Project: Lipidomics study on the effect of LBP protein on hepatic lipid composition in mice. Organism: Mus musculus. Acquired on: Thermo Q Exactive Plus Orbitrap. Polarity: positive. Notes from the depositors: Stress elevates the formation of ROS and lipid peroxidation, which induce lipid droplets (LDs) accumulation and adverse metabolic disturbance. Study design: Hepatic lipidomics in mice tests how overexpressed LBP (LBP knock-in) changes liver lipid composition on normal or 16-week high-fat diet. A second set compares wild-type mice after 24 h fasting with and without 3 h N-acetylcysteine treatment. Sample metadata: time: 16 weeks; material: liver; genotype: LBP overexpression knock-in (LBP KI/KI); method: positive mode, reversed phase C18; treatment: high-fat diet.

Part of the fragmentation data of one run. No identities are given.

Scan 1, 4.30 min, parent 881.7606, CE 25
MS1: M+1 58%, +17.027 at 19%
#M/Z|RelativeIntensity (%)
881.759|100
599.502|9
625.520|6
577.521|4
97.970|4
228.839|3
603.538|2
580.543|2
95.086|2
402.375|2
613.118|2
148.170|1
137.836|1
168.022|1

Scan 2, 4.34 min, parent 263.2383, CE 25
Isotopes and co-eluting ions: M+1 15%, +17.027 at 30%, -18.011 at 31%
#M/Z|RelativeIntensity (%)
263.237|100
245.227|56
95.086|31
81.071|25
123.118|20
109.102|19
161.133|17
121.102|16
133.102|14
147.118|13
164.922|11
135.118|11
119.086|11
149.134|11
163.149|10
175.149|10
107.086|10
93.071|9
105.071|8
229.248|8
83.087|7
165.164|7

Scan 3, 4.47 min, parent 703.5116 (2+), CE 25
#M/Z|RelativeIntensity (%)
89.061|100
133.087|74
177.113|32
87.046|16
199.126|16
364.907|16
509.551|15
414.854|15
91.643|14
1316.065|14
242.868|14
191.855|13
174.015|13
179.007|13

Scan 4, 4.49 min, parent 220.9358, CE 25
#M/Z|RelativeIntensity (%)
90.978|100
81.071|4
119.087|3
203.180|3
203.108|3
175.113|3
203.143|2
179.904|2
97.009|2
107.087|2

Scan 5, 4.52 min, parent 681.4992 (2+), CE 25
#M/Z|RelativeIntensity (%)
89.061|100
133.087|69
177.114|33
231.612|17
640.768|15
85.102|14
301.558|13
87.045|13
375.896|13
852.932|12
1172.440|12
1216.931|12
313.265|12
353.219|12
1250.755|12
214.422|12
257.156|11

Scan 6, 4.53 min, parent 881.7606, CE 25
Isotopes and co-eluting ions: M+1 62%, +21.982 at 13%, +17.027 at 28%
#M/Z|RelativeIntensity (%)
881.758|100
599.502|11
625.518|6
577.521|5
97.970|3
228.837|3
603.537|2
579.533|1
126.005|1
407.118|1
116.068|1
107.087|1
147.834|1

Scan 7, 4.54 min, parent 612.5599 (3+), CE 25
#M/Z|RelativeIntensity (%)
357.069|100
577.519|75
355.071|58
339.291|44
313.275|36
356.071|33
239.095|22
299.062|16
301.062|13
285.011|11
241.093|10
417.035|9
167.055|9
301.564|9
420.993|9
301.525|9
300.061|7
221.084|7
95.086|7
375.080|6
1353.847|5
91.058|5

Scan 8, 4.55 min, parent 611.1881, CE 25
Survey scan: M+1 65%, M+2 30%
#M/Z|RelativeIntensity (%)
356.071|100
355.071|65
239.095|31
299.063|21
285.011|18
300.063|18
240.097|16
286.012|16
91.058|14
416.041|11
374.082|11
313.274|10
167.056|9
419.995|9
149.045|7
373.081|6
230.235|6
575.505|5
418.995|5
221.085|5
420.499|4
399.798|4

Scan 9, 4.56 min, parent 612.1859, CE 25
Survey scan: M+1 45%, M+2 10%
#M/Z|RelativeIntensity (%)
357.069|100
355.070|52
356.071|32
239.095|28
299.063|25
285.011|19
241.093|16
313.277|16
91.058|16
577.523|14
301.061|14
167.056|13
417.038|13
287.008|10
375.079|9
420.998|9
373.084|8
231.773|7
576.511|7
339.291|7
176.891|7
221.087|7

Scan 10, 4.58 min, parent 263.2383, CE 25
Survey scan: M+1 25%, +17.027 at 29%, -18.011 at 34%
#M/Z|RelativeIntensity (%)
263.237|100
245.227|57
95.086|25
109.102|23
81.071|23
121.102|16
149.133|13
161.133|13
147.118|13
135.117|12
123.117|12
164.922|11
175.149|10
119.086|9
133.102|9
107.086|9
163.149|8
83.086|8
93.071|7
228.084|7
189.165|6
217.196|6

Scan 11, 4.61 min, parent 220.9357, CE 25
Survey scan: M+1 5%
#M/Z|RelativeIntensity (%)
90.978|100
179.904|5
203.108|3
203.143|3
178.978|3
203.179|2
133.102|2

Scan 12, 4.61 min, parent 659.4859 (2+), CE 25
#M/Z|RelativeIntensity (%)
89.061|100
133.087|84
177.113|30
231.619|19
87.045|18
221.140|16
145.074|15
258.899|14
85.102|14
168.392|14
305.974|14
98.805|13
121.064|13
143.960|13
165.223|13
84.982|13
168.028|12
196.709|12
172.319|12

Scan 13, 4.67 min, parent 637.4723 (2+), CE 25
#M/Z|RelativeIntensity (%)
89.061|100
133.087|93
177.113|53
227.401|30
301.524|26
301.561|25
145.471|25
227.380|24
345.611|24
492.330|23
847.438|23
296.482|22
87.045|22
85.103|22
106.868|21
775.854|20
368.632|20
1213.980|19
98.260|19
133.447|18
204.255|18
87.647|18

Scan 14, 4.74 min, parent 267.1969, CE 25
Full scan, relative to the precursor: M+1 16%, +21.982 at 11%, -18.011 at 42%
#M/Z|RelativeIntensity (%)
249.186|100
267.196|89
95.086|31
221.192|26
109.102|20
81.071|19
239.202|18
151.113|17
119.086|16
121.102|15
107.087|14
123.118|11
203.180|10
141.128|10
147.118|10
133.102|10
231.175|9
137.097|9
123.081|9
105.071|9
249.155|8
83.086|8

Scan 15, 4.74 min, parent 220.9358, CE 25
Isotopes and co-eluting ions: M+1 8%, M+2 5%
#M/Z|RelativeIntensity (%)
90.978|100
203.179|5
175.113|3
161.133|3
179.904|3
203.145|3
175.149|3
109.103|3
147.117|2
95.086|2
196.988|2
81.071|2
123.117|2
203.109|2

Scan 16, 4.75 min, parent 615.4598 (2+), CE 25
#M/Z|RelativeIntensity (%)
89.061|100
133.087|72
177.113|50
301.531|44
301.568|23
194.648|20
98.253|20
1020.279|19
416.702|19
221.141|18
80.436|17
78.662|17
397.268|16
239.551|16
79.227|15
379.448|15
99.055|15

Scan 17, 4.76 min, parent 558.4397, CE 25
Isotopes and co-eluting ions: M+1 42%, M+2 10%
#M/Z|RelativeIntensity (%)
558.439|100
256.265|44
229.887|2
144.883|1
312.111|1
143.853|1
77.058|1
80.027|1

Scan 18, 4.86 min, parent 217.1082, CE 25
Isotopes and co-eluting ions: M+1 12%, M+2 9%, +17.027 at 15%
#M/Z|RelativeIntensity (%)
217.106|100
155.071|46
173.082|42
143.071|32
111.045|24
80.949|11
199.097|10
161.081|8
129.055|7
125.060|6
133.102|6
89.060|6
153.092|5
121.102|5
90.977|5
97.065|5
135.117|5
109.102|5
115.076|5
147.117|5
161.133|4
97.102|4

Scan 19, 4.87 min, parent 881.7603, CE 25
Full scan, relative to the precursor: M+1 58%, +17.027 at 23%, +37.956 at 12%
#M/Z|RelativeIntensity (%)
881.759|100
599.501|8
577.522|5
625.517|5
603.537|4
97.970|3
580.539|2
227.982|2
95.086|1
372.698|1
152.960|1
281.139|1
263.155|1
80.076|1
375.926|1
149.153|1

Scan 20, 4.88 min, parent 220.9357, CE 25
#M/Z|RelativeIntensity (%)
90.978|100
203.180|4
203.145|4
203.107|3
81.071|3
119.086|3
95.086|2
133.102|2
97.009|2

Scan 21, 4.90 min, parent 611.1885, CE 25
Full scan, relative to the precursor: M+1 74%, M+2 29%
#M/Z|RelativeIntensity (%)
356.072|100
355.071|60
239.096|31
299.062|23
300.062|20
285.011|16
286.012|14
240.097|14
575.503|13
374.084|11
91.058|11
167.057|11
416.041|11
419.997|10
337.276|8
227.931|7
373.084|6
221.086|5
313.270|5
83.087|5
418.995|5
118.964|4

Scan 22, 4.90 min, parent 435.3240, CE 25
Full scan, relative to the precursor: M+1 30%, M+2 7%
#M/Z|RelativeIntensity (%)
226.804|100
220.936|89
90.977|64
288.924|33
95.087|27
109.050|25

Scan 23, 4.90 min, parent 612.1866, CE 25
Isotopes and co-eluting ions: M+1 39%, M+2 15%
#M/Z|RelativeIntensity (%)
357.069|100
355.071|63
356.071|38
239.097|33
299.063|24
91.058|21
285.010|21
287.006|18
577.520|18
301.060|18
300.064|15
313.275|15
241.094|14
167.056|13
339.289|12
149.046|9
417.038|9
286.013|9
240.101|8
420.998|8
378.457|7
88.071|7

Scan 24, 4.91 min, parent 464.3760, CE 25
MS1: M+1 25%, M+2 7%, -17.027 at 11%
#M/Z|RelativeIntensity (%)
361.029|100
341.886|80
78.662|66
167.053|51

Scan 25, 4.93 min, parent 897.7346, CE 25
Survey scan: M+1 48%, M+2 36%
#M/Z|RelativeIntensity (%)
897.731|100
239.746|17
154.829|16
353.939|15
409.820|14
361.212|14

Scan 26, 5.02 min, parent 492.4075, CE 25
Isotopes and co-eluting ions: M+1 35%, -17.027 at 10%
#M/Z|RelativeIntensity (%)
102.129|100
423.806|26
90.978|20
111.021|17
182.143|16

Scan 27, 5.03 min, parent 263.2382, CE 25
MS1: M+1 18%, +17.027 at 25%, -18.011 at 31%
#M/Z|RelativeIntensity (%)
263.237|100
245.228|61
95.086|30
81.071|25
109.102|22
121.102|17
161.133|16
123.117|15
133.102|15
147.118|14
135.118|14
164.922|12
149.133|11
175.149|10
163.149|9
119.086|9
107.086|8
189.165|7
93.071|7
217.196|7
83.086|7
105.071|7

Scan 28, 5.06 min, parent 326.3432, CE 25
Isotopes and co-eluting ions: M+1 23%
#M/Z|RelativeIntensity (%)
326.343|100
291.196|4

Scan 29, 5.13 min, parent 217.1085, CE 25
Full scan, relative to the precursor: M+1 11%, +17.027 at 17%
#M/Z|RelativeIntensity (%)
217.107|100
173.082|51
155.071|47
143.071|29
111.045|22
80.949|12
129.055|8
199.097|7
161.081|6
133.101|6
125.060|5
97.066|5
101.060|5
115.076|5
147.118|4
83.050|4
90.978|4
95.086|4
89.061|4
109.101|4
119.087|3
161.133|3

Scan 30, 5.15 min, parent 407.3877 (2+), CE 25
#M/Z|RelativeIntensity (%)
407.388|100
301.546|5
231.485|2
304.484|2
177.131|1
658.953|1
76.610|1
258.347|1
302.504|1
80.250|1
136.961|1
81.784|1
